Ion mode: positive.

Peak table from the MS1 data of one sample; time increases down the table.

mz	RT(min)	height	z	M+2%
748.160	3.34	3.0e1	-	-
185.124	3.35	1.2e2	-	-
204.125	3.35	8.8e1	-	-
138.129	3.35	8.7e1	-	-
518.083	3.35	6.8e1	-	-
255.111	3.35	5.7e1	-	-
469.073	3.35	4.6e1	-	-
547.035	3.35	4.1e1	-	-
136.112	3.35	3.8e1	-	-
354.014	3.35	3.1e1	-	-
449.070	3.36	4.1e1	-	-
208.066	3.37	9.4e1	-	-
498.170	3.37	6.9e1	-	-
393.069	3.37	5.2e1	-	-
422.026	3.37	1.2e2	1	-
504.997	3.37	5.1e1	-	-
209.060	3.37	5.1e1	-	-
440.042	3.43	7.5e1	-	-
111.980	3.51	3.4e1	-	-
141.960	3.53	8.7e1	-	-
128.953	3.53	7.5e1	-	-
757.230	3.54	7.2e1	-	-
279.135	3.57	8.5e1	-	-
611.163	3.59	4.3e1	-	-
111.987	3.64	4.0e1	-	-
186.957	3.65	6.4e1	-	-
369.116	3.69	7.3e1	-	-
154.989	3.70	4.1e1	-	-
102.014	3.71	4.1e1	-	-
207.064	3.72	3.3e1	-	-
649.088	3.73	6.5e1	-	-
794.147	3.73	5.7e1	1	-
440.150	3.75	6.0e1	-	-
400.012	3.75	5.6e1	-	-
422.137	3.75	4.2e1	-	-
182.066	3.75	4.7e1	-	-
311.080	3.75	3.9e1	-	-
369.110	3.76	6.6e1	-	-
154.991	3.76	4.1e1	-	-
159.967	3.78	3.2e1	-	-
102.016	3.80	4.6e1	-	-
521.204	3.80	3.5e1	-	-
236.135	3.81	8.8e1	-	-
773.252	3.83	1.1e2	1	-
418.173	3.83	1.0e2	-	-
602.097	3.83	9.9e1	-	-
993.271	3.83	9.2e1	2	-
667.119	3.83	8.7e1	-	-
369.119	3.83	8.3e1	-	-
1212.295	3.83	5.6e1	-	-
1060.262	3.83	5.3e1	1	-
448.049	3.83	4.4e1	-	-
482.051	3.83	4.2e1	-	-
145.049	3.83	3.8e1	-	-
643.167	3.83	3.1e1	-	-
621.119	3.83	3.1e1	-	-
739.201	3.83	3.0e1	-	-
378.026	3.84	1.1e2	1	-
673.124	3.84	1.1e2	-	-
174.972	3.84	7.6e1	-	-
599.159	3.84	5.8e1	2	-
233.087	3.84	4.7e1	-	-
410.112	3.84	4.1e1	-	-
669.119	3.84	3.1e1	-	-
923.127	3.86	3.8e1	-	-
919.131	3.86	1.2e2	-	-
383.120	3.86	5.4e1	-	-
921.130	3.86	5.1e1	-	-
403.125	3.86	4.2e1	-	-
877.200	3.87	7.2e1	-	-
382.103	3.87	5.4e1	-	-
534.008	3.87	4.7e1	-	-
535.000	3.88	8.1e1	-	-
423.082	3.88	6.7e1	-	-
269.060	3.88	3.9e1	-	-
177.078	3.88	3.4e1	-	-
398.118	3.89	3.0e1	-	-
428.179	3.90	5.3e1	-	-
611.167	3.90	3.4e1	-	-
408.093	3.91	3.3e1	-	-
790.284	3.97	7.2e1	-	-
412.094	3.97	3.9e1	-	-
387.125	3.97	3.7e1	-	-
635.159	3.97	1.0e2	-	-
664.111	3.97	9.3e1	-	-
175.041	3.97	6.1e1	-	-
667.125	3.97	4.9e1	-	-
242.103	3.97	4.8e1	-	-
320.022	3.97	3.9e1	-	-
174.971	3.98	3.1e1	-	-
338.013	3.99	4.4e1	-	-
538.197	4.00	3.2e1	-	-
207.140	4.02	1.1e2	1	-
154.988	4.03	4.0e1	-	-
111.984	4.03	3.5e1	-	-
186.961	4.05	7.4e1	-	-
379.098	4.06	6.7e1	-	-
154.992	4.07	3.9e1	-	-
433.108	4.14	4.6e1	-	-
757.231	4.16	5.7e1	-	-
354.117	4.16	5.1e1	-	-
182.980	4.19	3.6e1	-	-
353.173	4.19	4.0e1	-	-
484.188	4.21	5.4e1	-	-
476.306	4.21	5.3e1	-	-
186.958	4.22	8.9e1	-	-
617.157	4.25	4.1e1	-	-
619.123	4.25	7.2e1	-	-
617.146	4.25	5.6e1	-	-
622.124	4.25	5.6e1	-	-
487.032	4.26	7.2e1	-	-
340.161	4.27	9.1e1	-	-
162.057	4.27	8.5e1	-	-
377.044	4.28	7.4e1	-	-
417.075	4.28	6.4e1	-	-
231.048	4.28	5.9e1	-	-
127.040	4.28	5.7e1	-	-
449.109	4.30	1.2e2	-	-
130.009	4.30	5.7e1	-	-
102.015	4.30	4.8e1	-	-
625.182	4.33	8.0e1	-	-
235.556	4.34	1.1e2	-	-
235.622	4.34	5.0e1	-	-
110.019	4.34	3.2e1	-	-
741.237	4.36	4.9e1	-	-
111.983	4.36	3.1e1	-	-
575.178	4.36	3.7e1	-	-
520.334	4.37	3.4e1	-	-
154.990	4.39	4.7e1	-	-
443.295	4.40	8.4e1	-	-
512.211	4.42	6.4e1	-	-
741.229	4.43	5.7e1	-	-
455.036	4.45	5.1e1	-	-
118.031	4.45	4.4e1	-	-
402.124	4.46	6.3e1	-	-
177.053	4.46	5.6e1	-	-
535.000	4.46	5.2e1	-	-
118.034	4.46	3.8e1	-	-
452.036	4.46	9.5e1	1	22
205.046	4.46	7.4e1	-	-
558.190	4.46	6.9e1	-	-
479.077	4.46	6.0e1	-	-
431.110	4.46	3.5e1	-	-
517.023	4.46	3.2e1	-	-
412.226	4.48	3.0e1	-	-
154.992	4.53	4.1e1	-	-
165.129	4.55	5.4e1	-	-
189.128	4.55	4.4e1	-	-
225.150	4.56	1.0e2	-	-
411.157	4.56	3.0e1	-	-
933.271	4.57	1.0e2	-	-
111.985	4.57	3.9e1	-	-
934.286	4.58	5.0e1	1	-
1210.251	4.61	8.4e1	1	-
1064.203	4.61	7.8e1	1	49
287.056	4.61	5.9e1	-	-
569.084	4.62	7.4e1	-	-
601.151	4.62	4.3e1	-	-
636.288	4.63	4.2e1	-	-
637.286	4.63	7.7e1	-	-
111.981	4.64	3.7e1	-	-
503.193	4.65	9.4e1	-	-
130.009	4.67	6.2e1	-	-
154.991	4.67	5.2e1	-	-
158.004	4.71	1.1e2	-	-
410.029	4.73	3.4e1	-	-
374.144	4.74	4.6e1	-	-
457.110	4.79	8.7e1	-	-
559.291	4.79	5.3e1	-	-
123.044	4.79	5.2e1	1	-
137.064	4.79	3.7e1	-	-
472.069	4.79	1.2e2	-	-
450.200	4.79	1.1e2	-	-
155.072	4.79	9.5e1	-	-
473.079	4.79	7.4e1	-	-
188.111	4.79	5.4e1	-	-
419.148	4.79	3.1e1	-	-
257.102	4.80	7.4e1	-	-
454.056	4.80	4.0e1	-	-
787.211	4.81	8.6e1	-	-
788.225	4.81	3.9e1	-	-
112.017	4.85	3.0e1	-	-
229.977	4.88	7.1e1	-	-
365.046	4.89	1.2e2	-	-
527.183	4.89	8.6e1	-	-
426.164	4.89	8.3e1	-	-
633.111	4.89	7.0e1	1	-
339.071	4.89	6.7e1	-	-
413.018	4.89	6.4e1	1	-
342.084	4.89	5.2e1	-	-
207.482	4.89	5.0e1	-	-
619.082	4.89	4.7e1	-	-
601.068	4.89	4.6e1	1	-
440.011	4.89	4.6e1	-	-
803.139	4.89	4.5e1	-	-
367.016	4.89	3.6e1	-	-
372.128	4.89	3.6e1	-	-
703.148	4.90	1.1e2	1	-
207.418	4.90	9.9e1	-	-
527.176	4.90	9.4e1	-	-
